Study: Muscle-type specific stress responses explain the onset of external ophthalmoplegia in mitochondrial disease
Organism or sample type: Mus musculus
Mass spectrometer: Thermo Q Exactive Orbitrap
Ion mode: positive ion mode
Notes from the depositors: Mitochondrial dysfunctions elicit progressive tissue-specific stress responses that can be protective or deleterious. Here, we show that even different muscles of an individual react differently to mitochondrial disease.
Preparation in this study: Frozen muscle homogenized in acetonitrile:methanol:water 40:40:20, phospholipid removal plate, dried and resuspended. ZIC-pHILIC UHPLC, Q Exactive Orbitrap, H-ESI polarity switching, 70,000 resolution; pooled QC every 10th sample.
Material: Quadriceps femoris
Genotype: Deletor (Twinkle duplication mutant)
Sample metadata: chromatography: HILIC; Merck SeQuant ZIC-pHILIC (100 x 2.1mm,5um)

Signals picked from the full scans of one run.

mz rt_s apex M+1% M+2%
260.186 148 5.9e6 11 -
229.155 148 4.4e6 - -
128.954 152 7.6e7 - -
151.097 152 5.9e6 - -
173.078 152 4.0e6 8 -
74.096 152 3.2e6 - -
114.091 155 5.0e6 7 -
246.170 155 4.8e6 14 -
128.953 156 8.5e7 - -
128.107 156 3.3e6 11 -
218.212 157 6.7e7 13 1
83.060 157 4.0e6 - -
74.096 157 3.9e6 6 -
62.982 158 1.6e7 - -
184.170 159 4.5e6 11 -
181.026 163 1.8e7 5 1
198.053 163 1.2e7 5 -
296.918 163 5.2e6 - -
222.053 163 5.1e6 10 -
171.113 164 4.2e6 - -
128.954 165 9.2e7 - -
64.016 165 1.2e7 - -
212.095 165 6.2e6 - -
118.086 165 4.7e6 7 -
318.900 166 4.0e6 4 -
220.118 169 1.1e7 10 -
232.154 169 6.9e6 11 -
62.982 170 1.6e7 - -
118.086 170 3.8e6 - -
83.060 175 4.8e6 - -
74.096 175 4.6e6 - -
118.086 175 3.5e6 - -
128.954 177 1.0e8 1 1
168.946 177 3.4e7 1 1
234.918 177 2.0e7 2 -
274.910 177 1.3e7 2 -
340.882 177 3.8e6 - -
64.016 178 1.1e7 - -
83.060 178 4.7e6 - -
123.055 186 2.0e8 5 -
64.016 186 1.4e7 - -
83.060 186 7.2e6 - -
74.096 186 5.2e6 - -
114.066 186 3.1e6 - -
83.060 196 5.0e6 - -
74.096 197 3.2e6 - -
128.954 199 5.5e7 - -
64.016 207 8.6e6 - -
272.186 208 4.9e6 - -
83.060 208 4.9e6 - -
74.096 208 3.1e6 - -
69.045 210 4.6e6 - -
64.016 217 8.4e6 - -
83.060 217 5.1e6 - -
69.045 218 7.5e6 - -
302.196 219 2.4e7 17 2
246.206 220 2.4e7 12 1
202.180 223 1.5e9 12 -
229.155 223 1.0e7 11 -
314.181 223 5.1e6 - -
298.097 223 4.6e6 - -
162.058 223 4.1e6 - -
467.325 223 3.6e6 - -
186.149 223 3.5e6 - -
102.091 223 3.4e6 - -
206.139 223 3.1e6 - -
358.207 223 3.1e6 - -
319.137 223 3.0e6 - -
123.055 224 5.8e8 7 -
64.016 224 1.1e7 - -
266.152 224 8.2e6 12 -
124.053 224 5.2e6 7 -
260.186 224 5.1e6 17 -
203.178 224 4.2e6 - -
275.110 224 4.2e6 - -
270.155 224 3.7e6 - -
148.097 225 1.7e7 7 -
130.086 225 1.5e7 8 -
231.084 225 3.5e6 - -
69.045 227 3.0e8 4 -
128.954 228 6.7e7 - -
246.170 228 2.5e7 12 -
168.946 228 1.9e7 - -
139.050 228 1.2e7 7 -
234.918 228 1.1e7 2 -
121.040 228 3.7e6 8 -
250.094 228 3.5e6 13 -
62.982 231 1.1e7 - -
118.086 231 3.9e6 6 -
144.138 231 3.7e6 - -
134.081 233 1.2e7 6 -
274.910 233 7.3e6 - -
244.155 233 6.0e6 12 -
296.918 234 3.1e6 - -
83.060 235 4.4e6 - -
144.138 237 5.3e6 - -
62.982 238 1.2e7 - -
150.113 240 4.4e6 - -
251.160 241 8.4e6 11 -
240.102 246 3.9e6 15 -
64.016 247 1.1e7 - -
83.060 247 5.6e6 - -
74.097 247 3.5e6 - -
232.155 251 7.4e7 12 1
62.982 253 1.1e7 - -
150.113 256 8.1e6 6 -
83.060 256 4.5e6 - -
138.128 260 6.4e6 10 -
264.082 260 3.2e6 10 -
220.118 261 6.8e7 10 1
242.100 261 2.0e7 10 1
160.133 262 4.5e6 8 -
202.107 262 3.8e6 8 -
212.095 263 6.8e6 7 -
213.011 263 3.2e6 6 -
62.982 265 1.1e7 - -
83.060 265 4.3e6 - -
276.181 267 3.5e6 - -
144.138 268 1.4e7 9 -
62.982 272 9.1e6 - -
268.104 276 1.3e7 10 1
128.954 277 5.1e7 - -
62.982 277 1.1e7 - -
258.170 277 6.1e6 14 1
301.140 277 3.1e6 14 2
215.139 279 7.9e6 10 -
164.092 279 3.5e6 6 -
62.982 280 9.1e6 - -
83.060 284 4.0e6 - -
64.016 289 7.7e6 - -
136.062 294 1.3e7 6 -
62.982 298 1.0e7 - -
64.016 298 7.5e6 - -
136.048 298 3.8e6 - -
218.139 301 3.5e7 11 -
241.155 304 7.1e6 13 -
136.048 305 2.6e7 - -
227.125 309 1.2e8 9 1
158.030 309 1.7e7 4 -
229.167 309 4.6e6 - -
263.994 309 3.5e6 - -
114.066 310 5.2e8 5 -
136.048 310 3.4e7 4 -
83.060 310 6.3e6 - -
115.063 310 5.6e6 5 -
249.107 310 4.5e6 - -
229.143 310 4.4e6 - -
242.012 310 3.0e6 - -
229.155 314 6.4e8 12 1
230.152 314 4.6e6 - -
158.118 315 1.4e7 9 -
62.982 316 9.0e6 - -
120.081 323 2.3e7 - -
62.982 325 8.3e6 - -
64.016 325 7.4e6 - -
128.954 326 2.5e7 - -
166.086 327 3.7e8 10 -
120.081 327 3.8e7 8 -
210.050 327 1.9e7 10 -
212.095 327 1.4e7 9 5
250.043 327 1.0e7 10 -
171.113 327 4.1e6 9 -
234.077 327 3.4e6 - -
137.081 332 1.4e7 - -
159.063 332 8.1e6 - -
202.217 334 1.0e7 12 -
289.041 334 5.8e6 12 -
303.122 336 5.7e6 12 -
119.071 336 3.9e6 - -
137.081 339 2.2e7 5 -
64.016 339 1.1e7 - -
62.982 339 9.3e6 - -
119.070 339 4.1e6 - -
154.107 339 3.1e6 6 -
144.102 343 3.0e6 - -
128.954 347 2.5e7 - -
83.060 347 6.6e6 - -
114.066 352 5.1e6 - -
328.223 352 4.5e6 21 -
144.102 353 4.3e7 - -
242.114 353 1.3e7 11 -
262.165 354 3.0e7 12 1
83.060 355 5.2e6 - -
118.086 355 3.2e6 - -
138.043 359 5.1e6 - -
137.046 360 3.6e8 5 -
273.084 360 4.2e6 10 -
144.102 361 7.3e7 0 -
159.028 361 5.0e7 6 -
295.066 361 9.1e6 12 -
61.040 361 9.0e6 - -
202.992 361 6.3e6 6 -
181.010 362 1.3e7 6 -
175.002 362 5.8e6 7 -
145.105 362 5.7e6 6 -
62.982 362 5.2e6 - -
76.076 366 1.9e7 3 -
61.040 367 9.5e7 - -
62.982 368 7.1e6 - -
64.016 368 6.4e6 - -
61.040 369 1.4e8 - -
61.040 372 1.7e8 - -
76.076 372 1.6e7 - -
62.982 372 4.4e6 - -
132.102 373 2.7e7 - -
61.040 374 1.8e8 1 -
61.040 376 2.1e8 0 -
121.072 376 2.0e7 3 -
102.066 376 5.4e6 3 -
61.040 379 2.0e8 0 -
132.102 382 1.6e8 7 1
86.096 382 2.0e7 5 -
85.028 386 6.9e6 - -
58.065 386 3.8e6 - -
204.131 388 2.1e7 - -
128.954 390 5.3e6 - -
204.139 390 3.9e6 - -
204.123 393 2.2e9 10 1
359.104 393 8.8e6 12 -
205.121 393 7.3e6 - -
226.105 393 5.9e6 11 -
118.086 394 5.8e6 - -
61.040 394 5.2e6 - -
85.028 395 8.6e6 - -
204.110 395 6.8e6 - -
204.115 396 2.0e7 - -
204.113 396 1.8e7 - -
205.121 396 6.8e6 - -
204.108 396 3.9e6 - -
144.102 397 3.6e6 - -
118.086 398 4.5e7 - -
128.954 400 9.8e6 - -
204.105 400 3.2e6 - -
58.065 401 4.9e6 - -
174.185 403 7.0e6 12 -
141.066 404 1.4e7 - -
127.073 404 1.1e7 3 -
83.060 404 4.3e6 - -
144.928 404 3.7e6 - -
64.016 405 3.4e6 - -
118.082 409 5.8e6 - -
199.069 409 4.0e6 6 -
102.055 409 3.9e6 - -
145.061 409 3.3e6 - -
141.066 410 1.4e7 9 -
299.172 410 8.0e6 13 -
118.088 411 1.2e7 4 11
59.073 411 4.6e6 - -
118.082 411 4.5e6 - -
118.092 411 3.0e6 16 41
235.165 412 7.8e6 15 -
140.068 412 6.8e6 7 -
218.139 412 3.9e6 - -
118.086 413 7.8e8 6 -
119.090 415 4.5e7 3 1
86.096 415 1.4e7 6 -
58.065 415 5.7e6 - -
132.102 417 8.3e7 6 1
118.091 417 7.6e6 - -
332.164 422 6.5e6 16 -
313.052 423 4.2e6 14 -
83.060 424 6.1e6 - -
152.054 424 4.4e6 - -
104.053 425 7.8e6 4 5
248.149 427 1.0e8 11 1
291.070 427 3.5e7 10 1
537.169 427 1.0e7 21 4
559.151 427 5.4e6 19 5
137.046 429 2.6e8 5 -
269.088 429 1.1e8 11 1
133.032 429 7.3e7 5 4
418.139 429 4.3e6 17 5
138.043 429 3.8e6 6 -
575.125 429 3.3e6 30 8
150.058 430 1.5e8 0 -
104.053 430 8.4e6 4 4
151.062 430 8.0e6 3 5
307.044 432 4.2e7 11 7
130.086 432 6.7e6 8 -
164.092 437 2.1e7 - -
227.114 437 5.3e6 9 -
138.055 440 1.5e7 - -
139.058 443 4.0e6 - -
78.956 445 4.3e6 - -
94.930 445 4.1e6 - -
144.928 445 4.0e6 - -
157.061 446 7.0e6 8 1
83.060 446 5.3e6 - -
104.071 446 4.2e6 - -
74.097 446 3.8e6 - -
138.055 447 1.1e8 - -
139.050 447 2.6e7 - -
78.956 448 3.6e6 - -
228.098 450 9.8e6 9 -
138.055 451 1.4e8 7 2
205.097 451 4.5e7 12 1
139.050 451 3.8e7 7 -
188.071 451 2.9e7 11 -
116.107 453 4.7e7 - -
201.052 454 1.2e7 5 1
78.956 455 4.4e6 - -
116.107 457 8.6e7 - -
58.065 457 9.0e6 - -
94.930 457 7.7e6 - -
104.071 457 3.9e6 - -
224.113 460 5.1e6 10 2
116.107 465 1.3e8 6 -
58.065 465 1.1e7 - -
78.956 465 6.3e6 - -
74.096 465 4.7e6 - -
99.081 465 3.5e6 6 -
104.071 466 1.2e7 - -
83.060 466 6.5e6 - -
104.071 472 3.9e7 4 -
282.049 472 1.0e7 10 6
112.051 472 4.5e6 6 -
244.093 473 2.1e7 10 -
160.901 473 1.3e7 - -
173.092 473 3.8e6 10 -
94.930 476 2.7e7 - -
72.081 476 4.7e6 - -
104.071 478 5.8e7 4 -
83.060 478 5.3e6 - -
114.066 478 4.1e6 - -
123.055 478 3.2e6 - -
96.928 481 4.5e6 - -
118.086 485 1.9e8 0 -
72.081 485 4.6e7 4 -
119.090 485 1.0e7 3 -
212.095 487 2.1e7 8 5
224.113 487 3.8e6 9 -
96.928 487 3.3e6 - -
130.086 490 1.7e7 6 -
83.060 490 3.4e6 - -
273.048 492 1.8e7 8 6
250.051 492 5.8e6 8 7
171.113 492 4.7e6 - -
94.930 493 3.1e7 - -
96.928 495 7.7e6 - -
94.930 496 5.6e7 - -
83.060 496 5.6e6 - -
104.071 496 5.0e6 - -
74.096 496 4.8e6 - -
170.092 502 2.5e7 7 -
178.873 503 2.0e7 - -
160.097 504 2.6e7 8 1
70.065 504 1.5e7 - -
94.930 506 3.5e7 - -
299.171 508 4.6e6 16 -
150.089 508 3.3e6 12 -
116.071 509 4.6e8 6 -
70.065 509 3.1e7 - -
70.065 513 3.1e7 4 -
117.074 513 2.6e7 - -
116.075 513 3.7e6 - -
267.137 514 7.1e6 12 4
94.930 515 4.1e7 - -
70.065 515 2.7e7 5 -
229.155 520 3.1e8 11 -
130.159 520 3.4e6 - -
104.071 520 3.0e6 - -
176.875 521 1.4e8 - -
178.873 521 2.9e7 - -
136.076 523 3.2e6 - -
96.928 524 8.8e6 - -
94.930 525 7.2e7 - -
143.082 525 9.3e6 8 -
90.091 525 7.8e6 - -
104.071 525 5.7e6 - -
250.051 525 4.7e6 10 -
74.096 525 4.4e6 - -
182.081 527 4.1e7 10 -
314.787 527 1.3e7 - -
295.949 527 5.9e6 - -
165.055 527 5.0e6 - -
161.092 527 4.8e6 - -
376.788 528 8.2e6 - -
316.786 528 5.0e6 - -
234.840 528 4.4e6 - -
338.832 528 3.5e6 - -
162.118 530 1.7e7 - -
160.139 530 1.1e7 - -
162.057 530 4.0e6 - -
278.830 530 3.8e6 - -
162.120 531 1.4e7 - -
58.065 531 1.3e7 - -
276.832 531 1.1e7 - -
476.744 531 4.2e6 - -
162.124 531 3.8e6 - -
162.166 531 3.4e6 - -
232.842 532 1.4e7 - -
59.073 532 6.3e6 - -
162.112 534 2.2e9 8 1
160.133 534 2.1e9 8 -
163.110 534 8.2e6 - -
60.081 534 4.4e6 - -
138.920 534 3.2e6 - -
55.054 534 3.1e6 - -
58.065 535 1.5e7 - -
161.130 535 6.1e6 - -
